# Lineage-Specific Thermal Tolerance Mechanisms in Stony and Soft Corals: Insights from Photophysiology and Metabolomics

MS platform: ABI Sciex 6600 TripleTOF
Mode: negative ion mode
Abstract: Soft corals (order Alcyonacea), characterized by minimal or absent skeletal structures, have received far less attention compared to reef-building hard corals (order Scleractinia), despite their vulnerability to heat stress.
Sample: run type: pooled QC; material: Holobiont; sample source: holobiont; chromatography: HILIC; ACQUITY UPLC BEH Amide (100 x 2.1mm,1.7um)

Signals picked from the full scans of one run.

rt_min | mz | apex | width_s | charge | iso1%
5.25 | 159.041 | 4.6e6 | 5 | - | -
5.25 | 199.098 | 2.0e6 | 3 | - | -
5.25 | 195.906 | 1.6e6 | 6 | - | -
5.25 | 236.990 | 1.1e6 | 26 | - | -
5.25 | 155.108 | 9.5e5 | 3 | - | -
5.25 | 114.934 | 6.4e5 | 7 | - | -
5.27 | 91.030 | 9.0e6 | 13 | - | -
5.27 | 89.015 | 2.8e6 | 161 | - | -
5.27 | 359.015 | 2.2e6 | 23 | - | -
5.27 | 141.031 | 1.7e6 | 5 | - | -
5.27 | 343.037 | 1.2e6 | 19 | - | -
5.28 | 154.966 | 1.7e6 | 4 | - | -
5.29 | 144.030 | 2.7e6 | 4 | - | -
5.29 | 170.046 | 2.0e6 | 4 | - | -
5.29 | 111.009 | 1.8e6 | 4 | - | -
5.29 | 138.020 | 1.5e6 | 4 | - | -
5.30 | 183.078 | 1.2e6 | 4 | - | -
5.30 | 225.089 | 6.3e5 | 6 | - | -
5.31 | 228.088 | 5.4e6 | 4 | 1 | 11
5.31 | 102.020 | 2.0e6 | 4 | - | -
5.31 | 222.044 | 1.8e6 | 3 | - | -
5.31 | 204.051 | 1.8e6 | 4 | - | -
5.31 | 272.078 | 7.4e5 | 4 | - | -
5.32 | 256.094 | 3.4e6 | 3 | - | -
5.32 | 407.000 | 3.1e6 | 4 | 1 | 17
5.32 | 196.062 | 1.1e6 | 6 | - | -
5.33 | 226.057 | 6.6e6 | 11 | - | -
5.33 | 243.992 | 6.1e6 | 7 | - | -
5.33 | 122.976 | 2.5e6 | 3 | - | -
5.33 | 101.024 | 2.2e6 | 11 | - | -
5.33 | 311.123 | 1.3e6 | 7 | - | -
5.33 | 229.108 | 1.2e6 | 3 | - | -
5.33 | 163.025 | 1.2e6 | 13 | - | -
5.33 | 265.094 | 1.1e6 | 3 | - | -
5.33 | 99.009 | 1.1e6 | 19 | - | -
5.33 | 217.083 | 1.0e6 | 3 | - | -
5.33 | 228.055 | 9.9e5 | 10 | - | -
5.33 | 268.094 | 9.1e5 | 3 | - | -
5.33 | 220.046 | 8.1e5 | 11 | - | -
5.33 | 166.048 | 7.3e5 | 7 | - | -
5.33 | 265.057 | 6.4e5 | 11 | - | -
5.33 | 387.109 | 6.0e5 | 5 | - | -
5.34 | 295.119 | 9.3e6 | 4 | 1 | 15
5.34 | 398.167 | 5.3e6 | 3 | 1 | 17
5.34 | 311.110 | 5.0e6 | 6 | 1 | 21
5.34 | 251.129 | 4.9e6 | 4 | 1 | 16
5.34 | 242.035 | 3.1e6 | 9 | 1 | 8
5.34 | 231.099 | 2.7e6 | 3 | - | -
5.34 | 515.180 | 1.6e6 | 3 | - | -
5.34 | 302.056 | 1.3e6 | 9 | - | -
5.34 | 103.004 | 1.1e6 | 36 | - | -
5.34 | 327.087 | 7.5e5 | 6 | - | -
5.34 | 469.115 | 6.4e5 | 5 | - | -
5.34 | 385.126 | 6.4e5 | 13 | - | -
5.34 | 420.136 | 6.2e5 | 4 | - | -
5.34 | 174.043 | 6.1e5 | 17 | - | -
5.34 | 244.992 | 6.0e5 | 7 | - | -
5.34 | 145.064 | 5.9e5 | 5 | - | -
5.35 | 289.070 | 1.3e7 | 3 | 1 | 10
5.35 | 197.808 | 6.0e6 | 3 | - | -
5.35 | 134.895 | 5.1e6 | 3 | - | -
5.35 | 195.811 | 4.9e6 | 3 | - | -
5.35 | 226.071 | 3.4e6 | 5 | - | -
5.35 | 199.805 | 2.9e6 | 3 | - | -
5.35 | 224.033 | 2.9e6 | 3 | - | -
5.35 | 486.250 | 2.1e6 | 3 | - | -
5.35 | 120.009 | 1.6e6 | 3 | - | -
5.35 | 313.116 | 1.5e6 | 4 | 1 | 18
5.35 | 242.044 | 1.4e6 | 3 | - | -
5.35 | 477.173 | 1.3e6 | 3 | - | -
5.35 | 124.040 | 1.0e6 | 40 | - | -
5.35 | 316.089 | 8.2e5 | 3 | - | -
5.35 | 308.089 | 7.4e5 | 3 | - | -
5.35 | 500.134 | 7.3e5 | 5 | 1 | 41
5.35 | 191.046 | 7.0e5 | 7 | - | -
5.35 | 198.041 | 6.5e5 | 24 | - | -
5.35 | 296.099 | 6.1e5 | 4 | - | -
5.37 | 149.995 | 8.7e6 | 25 | - | -
5.37 | 126.971 | 5.2e6 | 75 | - | -
5.37 | 145.014 | 2.2e6 | 9 | - | -
5.37 | 227.059 | 9.6e5 | 11 | - | -
5.37 | 393.100 | 8.0e5 | 7 | - | -
5.37 | 409.077 | 7.7e5 | 7 | - | -
5.38 | 415.095 | 8.8e5 | 7 | - | -
5.38 | 491.079 | 6.3e5 | 10 | 1 | 35
5.38 | 475.104 | 6.0e5 | 9 | - | -
5.39 | 243.008 | 1.0e6 | 5 | - | -
5.39 | 202.072 | 9.9e5 | 3 | - | -
5.39 | 390.063 | 7.0e5 | 16 | - | -
5.40 | 205.000 | 2.0e6 | 39 | 1 | 10
5.40 | 257.060 | 1.4e6 | 3 | - | -
5.40 | 119.036 | 1.3e6 | 68 | - | -
5.40 | 240.015 | 6.9e5 | 9 | - | -
5.41 | 452.179 | 1.1e6 | 4 | - | -
5.41 | 384.046 | 1.1e6 | 17 | - | -
5.42 | 138.042 | 1.3e7 | 3 | 1 | 5
5.42 | 359.968 | 1.7e6 | 3 | - | -
5.42 | 308.061 | 8.9e5 | 15 | - | -
5.42 | 164.022 | 8.0e5 | 3 | - | -
5.43 | 195.906 | 8.1e5 | 7 | - | -
5.43 | 286.093 | 5.9e5 | 3 | - | -
5.44 | 368.069 | 1.0e6 | 17 | - | -
5.44 | 185.083 | 6.1e5 | 7 | - | -
5.48 | 187.098 | 3.2e6 | 3 | - | -
5.48 | 110.025 | 1.8e6 | 5 | - | -
5.49 | 232.046 | 1.1e6 | 3 | - | -
5.51 | 149.046 | 9.6e6 | 4 | 1 | 6
5.51 | 137.987 | 1.1e6 | 3 | - | -
5.52 | 259.013 | 6.7e5 | 4 | - | -
5.53 | 79.030 | 6.0e6 | 31 | - | -
5.53 | 359.015 | 1.3e6 | 11 | 1 | 24
5.53 | 283.029 | 8.3e5 | 14 | 1 | 19
5.54 | 172.958 | 1.3e6 | 6 | - | -
5.54 | 195.906 | 8.5e5 | 5 | - | -
5.54 | 154.947 | 7.7e5 | 6 | - | -
5.54 | 224.033 | 7.3e5 | 3 | - | -
5.55 | 245.043 | 6.4e6 | 3 | - | -
5.55 | 194.906 | 5.7e6 | 5 | - | -
5.55 | 134.895 | 9.5e5 | 3 | - | -
5.55 | 377.086 | 7.3e5 | 3 | - | -
5.56 | 160.062 | 4.4e6 | 6 | 1 | 8
5.56 | 341.109 | 3.5e6 | 4 | 1 | 14
5.56 | 343.037 | 7.4e5 | 11 | 1 | 31
5.58 | 156.030 | 2.1e6 | 3 | - | -
5.59 | 228.099 | 6.4e5 | 3 | - | -
5.59 | 320.092 | 5.9e5 | 3 | - | -
5.60 | 144.067 | 1.1e7 | 5 | - | -
5.60 | 140.072 | 8.8e6 | 3 | - | -
5.60 | 91.030 | 8.1e6 | 3 | - | -
5.60 | 106.041 | 6.7e6 | 3 | - | -
5.60 | 301.141 | 4.9e6 | 3 | 1 | 14
5.60 | 184.062 | 2.7e6 | 3 | - | -
5.60 | 283.130 | 6.5e5 | 3 | - | -
5.60 | 207.114 | 6.0e5 | 3 | - | -
5.63 | 157.062 | 6.5e5 | 7 | - | -
5.65 | 685.160 | 8.3e5 | 3 | - | -
5.66 | 91.030 | 8.4e6 | 3 | - | -
5.66 | 180.064 | 2.4e6 | 3 | - | -
5.67 | 165.019 | 5.0e6 | 4 | 1 | 9
5.67 | 121.030 | 1.5e6 | 5 | - | -
5.67 | 99.009 | 9.6e5 | 19 | - | -
5.67 | 352.867 | 7.5e5 | 9 | - | -
5.69 | 236.861 | 7.0e6 | 6 | - | -
5.69 | 232.046 | 3.6e6 | 3 | - | -
5.69 | 294.903 | 3.1e6 | 7 | 1 | 7
5.69 | 392.880 | 3.0e6 | 8 | 1 | 9
5.69 | 334.838 | 2.8e6 | 7 | - | -
5.69 | 350.869 | 2.7e6 | 7 | - | -
5.69 | 252.893 | 2.4e6 | 6 | - | -
5.69 | 490.857 | 1.7e6 | 8 | - | -
5.69 | 114.980 | 1.6e6 | 7 | - | -
5.69 | 238.859 | 1.5e6 | 6 | - | -
5.69 | 546.824 | 1.4e6 | 8 | - | -
5.69 | 686.812 | 1.1e6 | 8 | - | -
5.69 | 432.815 | 1.0e6 | 8 | - | -
5.69 | 158.970 | 7.0e5 | 7 | - | -
5.69 | 292.828 | 6.8e5 | 6 | - | -
5.69 | 646.800 | 6.2e5 | 7 | - | -
5.70 | 588.835 | 1.8e6 | 8 | 1 | 12
5.70 | 448.847 | 1.2e6 | 9 | - | -
5.70 | 644.801 | 1.0e6 | 8 | - | -
5.70 | 336.836 | 8.2e5 | 7 | - | -
5.70 | 726.747 | 8.0e5 | 7 | - | -
5.70 | 530.793 | 7.5e5 | 8 | - | -
5.70 | 628.770 | 7.3e5 | 9 | - | -
5.70 | 742.778 | 6.5e5 | 7 | - | -
5.70 | 492.856 | 6.0e5 | 9 | - | -
5.70 | 137.997 | 6.0e5 | 7 | - | -
5.71 | 160.062 | 4.5e6 | 5 | 1 | 7
5.72 | 159.030 | 2.7e6 | 14 | - | -
5.72 | 88.040 | 1.1e6 | 11 | - | -
5.74 | 94.981 | 1.0e6 | 16 | - | -
5.75 | 198.992 | 2.5e6 | 3 | - | -
5.75 | 138.971 | 2.4e6 | 3 | - | -
5.77 | 189.031 | 6.0e5 | 17 | - | -
5.79 | 99.009 | 1.1e6 | 16 | - | -
5.80 | 193.035 | 3.0e6 | 7 | - | -
5.80 | 163.025 | 1.2e6 | 18 | - | -
5.80 | 165.041 | 7.9e5 | 17 | - | -
5.81 | 157.098 | 1.8e6 | 5 | - | -
5.81 | 202.120 | 1.4e6 | 16 | - | -
5.81 | 218.031 | 9.1e5 | 3 | - | -
5.81 | 243.018 | 8.1e5 | 5 | - | -
5.81 | 72.009 | 6.2e5 | 83 | - | -
5.82 | 158.046 | 9.5e6 | 6 | 1 | 7
5.82 | 167.046 | 8.5e6 | 4 | 1 | 8
5.82 | 301.141 | 8.4e5 | 3 | - | -
5.82 | 184.109 | 7.4e5 | 5 | - | -
5.83 | 197.057 | 9.3e6 | 3 | 1 | 10
5.83 | 91.030 | 8.9e6 | 11 | - | -
5.83 | 170.046 | 3.2e6 | 3 | - | -
5.83 | 157.062 | 2.3e6 | 4 | - | -
5.83 | 319.115 | 2.0e6 | 3 | - | -
5.83 | 146.082 | 1.4e6 | 4 | - | -
5.83 | 220.119 | 1.1e6 | 5 | - | -
5.85 | 103.004 | 7.9e5 | 21 | - | -
5.85 | 212.068 | 7.4e5 | 9 | - | -
5.86 | 191.056 | 1.1e6 | 11 | - | -
5.86 | 285.029 | 1.0e6 | 7 | - | -
5.86 | 495.184 | 7.1e5 | 3 | - | -
